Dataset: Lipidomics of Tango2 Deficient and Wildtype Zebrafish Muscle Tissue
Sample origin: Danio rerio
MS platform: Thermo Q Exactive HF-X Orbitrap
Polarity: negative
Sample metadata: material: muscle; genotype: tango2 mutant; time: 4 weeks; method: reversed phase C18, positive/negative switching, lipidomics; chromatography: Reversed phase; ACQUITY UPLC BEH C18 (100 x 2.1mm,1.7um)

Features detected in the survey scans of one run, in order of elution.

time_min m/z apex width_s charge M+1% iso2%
7.13 218.980 2.9e5 93 - - -
7.13 612.039 2.5e5 16 - - -
7.13 436.027 2.0e5 30 - - -
7.13 247.000 1.8e5 10 - - -
7.15 868.612 5.0e5 10 1 62 -
7.15 521.022 3.0e5 68 - - -
7.15 440.997 2.6e5 60 - - -
7.15 862.538 2.3e5 19 - - -
7.15 385.009 2.1e5 31 - - -
7.18 259.816 5.9e5 58 - - -
7.18 261.892 5.2e5 68 - - -
7.20 784.495 1.2e6 10 1 37 -
7.20 864.552 2.5e5 14 - - -
7.20 415.018 2.4e5 33 - - -
7.20 320.996 2.1e5 54 - - -
7.20 355.019 1.6e5 10 - - -
7.23 425.307 2.9e5 8 - - -
7.25 669.051 2.2e5 11 - - -
7.25 374.245 2.1e5 12 - - -
7.25 539.788 1.9e5 10 - - -
7.27 853.489 9.0e5 11 1 66 -
7.27 626.277 3.1e5 8 - - -
7.27 254.987 2.4e5 11 - - -
7.27 242.987 1.9e5 18 - - -
7.29 465.432 1.4e6 19 1 35 -
7.29 201.802 1.1e6 32 - - -
7.29 800.548 4.4e5 19 - - -
7.29 471.025 2.5e5 30 - - -
7.29 560.043 2.1e5 21 - - -
7.32 218.915 1.1e6 49 - - -
7.32 219.892 1.0e6 11 - - -
7.32 933.493 4.7e5 12 1 94 -
7.32 504.119 3.3e5 14 - - -
7.32 361.009 3.1e5 32 - - -
7.32 923.465 3.0e5 10 - - -
7.32 523.474 2.6e5 11 - - -
7.32 242.176 2.2e5 32 - - -
7.32 867.086 2.0e5 15 - - -
7.34 834.554 7.1e5 18 1 70 -
7.34 821.593 5.7e5 12 1 47 -
7.34 826.564 5.5e5 14 - - -
7.34 456.132 4.6e5 14 - - -
7.34 841.506 4.5e5 10 - - -
7.34 321.211 4.4e5 14 - - -
7.34 917.520 4.0e5 8 - - -
7.34 441.253 3.8e5 14 - - -
7.34 725.644 3.6e5 11 - - -
7.34 393.241 3.6e5 11 - - -
7.34 796.087 2.8e5 21 - - -
7.34 506.115 2.7e5 14 - - -
7.34 544.160 2.6e5 5 - - -
7.34 742.636 2.4e5 8 - - -
7.34 305.002 2.3e5 16 - - -
7.34 468.187 2.3e5 7 - - -
7.36 339.201 1.1e6 12 - - -
7.36 823.580 9.1e5 7 1 39 -
7.36 860.569 8.7e5 15 1 57 -
7.36 715.614 7.0e5 10 - - -
7.36 454.136 5.8e5 10 - - -
7.36 381.232 5.0e5 10 - - -
7.36 496.103 4.9e5 29 - - -
7.36 411.135 3.3e5 10 - - -
7.36 539.470 3.0e5 11 - - -
7.36 493.112 2.7e5 22 - - -
7.39 426.156 2.1e6 10 - - -
7.39 325.185 1.9e6 14 1 23 -
7.39 309.175 1.9e6 11 1 14 83
7.39 353.201 1.2e6 12 1 21 -
7.39 402.164 9.7e5 10 1 31 -
7.39 762.602 9.6e5 11 1 48 -
7.39 442.111 9.6e5 14 - - -
7.39 218.919 9.2e5 12 - - -
7.39 397.227 8.1e5 12 - - -
7.39 472.119 7.8e5 11 - - -
7.39 221.889 7.6e5 12 - - -
7.39 337.206 7.1e5 11 - - -
7.39 766.478 7.0e5 12 - - -
7.39 661.441 6.2e5 10 - - -
7.39 810.489 5.6e5 10 1 39 42
7.39 457.145 4.5e5 5 - - -
7.39 470.199 4.3e5 8 - - -
7.39 823.076 4.0e5 59 - - -
7.39 465.342 3.1e5 10 - - -
7.39 423.385 2.9e5 31 - - -
7.39 485.280 2.7e5 10 - - -
7.39 411.349 2.5e5 12 - - -
7.39 323.012 2.1e5 17 - - -
7.39 863.588 2.0e5 7 - - -
7.39 228.989 1.8e5 16 - - -
7.41 427.155 2.2e6 10 - - -
7.41 735.585 1.7e6 11 1 44 47
7.41 423.157 1.6e6 10 - - -
7.41 473.284 1.5e6 15 1 29 -
7.41 428.156 1.3e6 8 - - -
7.41 461.145 1.1e6 8 1 30 -
7.41 425.155 1.1e6 10 - - -
7.41 494.107 1.0e6 19 - - -
7.41 309.280 7.1e5 7 - - -
7.41 590.448 6.5e5 5 - - -
7.41 888.505 5.7e5 10 - - -
7.41 712.460 4.7e5 8 - - -
7.41 297.153 4.6e5 12 - - -
7.41 521.459 4.3e5 15 - - -
7.41 474.193 4.2e5 10 - - -
7.41 757.467 3.9e5 8 - - -
7.41 409.138 3.8e5 12 - - -
7.41 367.241 3.7e5 7 - - -
7.41 425.259 3.6e5 10 - - -
7.41 535.794 3.3e5 54 - - -
7.41 369.301 3.1e5 7 - - -
7.41 226.971 2.0e5 21 - - -
7.41 204.989 1.8e5 48 - - -
7.43 495.443 1.2e6 11 1 37 -
7.43 605.408 1.1e6 11 1 38 -
7.43 458.146 8.1e5 8 - - -
7.43 455.147 7.9e5 8 - - -
7.43 535.475 6.2e5 11 - - -
7.43 382.182 5.6e5 7 - - -
7.43 479.357 5.0e5 11 - - -
7.43 474.117 3.8e5 8 - - -
7.43 862.536 3.6e5 8 - - -
7.43 837.508 3.5e5 10 - - -
7.45 470.122 6.9e5 12 - - -
7.45 212.849 2.9e5 11 - - -
7.45 210.849 2.0e5 10 - - -
7.45 455.013 1.7e5 10 - - -
7.48 765.474 1.3e6 12 - - -
7.48 492.110 8.9e5 22 - - -
7.48 756.463 7.8e5 11 - - -
7.48 564.202 4.7e5 7 - - -
7.48 620.309 3.2e5 8 - - -
7.48 863.630 3.0e5 10 - - -
7.48 266.987 3.0e5 71 - - -
7.48 235.926 2.8e5 10 - - -
7.50 863.559 4.6e5 11 - - -
7.50 288.991 1.5e5 6 - - -
7.52 903.506 7.7e5 17 1 74 -
7.52 808.515 5.3e5 40 1 45 -
7.52 481.203 3.0e5 14 - - -
7.55 218.910 3.0e5 17 - - -
7.55 223.839 2.9e5 25 - - -
7.55 862.514 2.0e5 15 - - -
7.55 201.835 1.6e5 14 - - -
7.57 904.593 2.1e5 7 - - -
7.59 862.581 5.3e5 17 - - -
7.59 209.834 2.2e5 8 - - -
7.59 441.252 1.5e5 8 - - -
7.59 316.985 1.3e5 10 - - -
7.62 863.509 8.7e5 15 - - -
7.62 860.504 4.1e5 10 - - -
7.62 938.521 3.0e5 6 - - -
7.62 319.817 2.1e5 18 - - -
7.62 217.866 1.7e5 15 - - -
7.62 277.009 1.5e5 13 - - -
7.64 863.606 4.3e5 15 - - -
7.64 263.889 2.7e5 24 - - -
7.64 392.998 2.0e5 14 - - -
7.64 299.919 1.9e5 15 - - -
7.64 337.205 1.5e5 8 - - -
7.66 864.530 5.3e5 15 - - -
7.66 479.447 4.1e5 52 - - -
7.66 887.522 2.9e5 13 - - -
7.66 609.522 2.5e5 7 - - -
7.66 416.075 2.4e5 21 - - -
7.66 814.565 1.9e5 14 - - -
7.66 242.987 1.7e5 17 - - -
7.66 368.997 1.5e5 8 - - -
7.69 732.463 6.4e5 11 1 57 -
7.69 794.073 2.5e5 26 - - -
7.71 698.241 5.7e5 7 - - -
7.71 696.244 4.5e5 8 - - -
7.71 413.004 1.8e5 8 - - -
7.73 863.528 1.5e6 17 - - -
7.73 818.558 4.2e5 18 1 71 -
7.73 784.552 3.2e5 13 - - -
7.73 535.402 3.0e5 8 - - -
7.73 299.866 2.5e5 18 - - -
7.73 415.019 1.6e5 8 - - -
7.73 240.990 1.5e5 10 - - -
7.76 409.312 1.3e6 11 1 34 -
7.76 817.504 5.6e5 7 1 40 -
7.76 297.869 2.3e5 22 - - -
7.76 332.997 1.7e5 28 - - -
7.78 858.534 4.2e5 11 - - -
7.78 844.574 4.0e5 14 - - -
7.78 358.994 2.1e5 14 - - -
7.78 308.997 1.8e5 11 - - -
7.78 435.007 1.8e5 13 - - -
7.80 836.502 1.4e6 11 1 46 48
7.80 929.521 6.6e5 11 1 51 -
7.80 1648.066 4.7e5 7 1 129 87
7.80 898.494 3.1e5 7 - - -
7.80 681.497 2.7e5 15 - - -
7.80 829.491 2.4e5 14 - - -
7.80 254.987 2.1e5 14 - - -
7.80 250.994 1.9e5 17 - - -
7.82 218.919 1.0e6 19 - - -
7.82 914.519 8.3e5 10 1 48 -
7.82 842.559 4.8e5 25 - - -
7.82 816.543 4.2e5 15 - - -
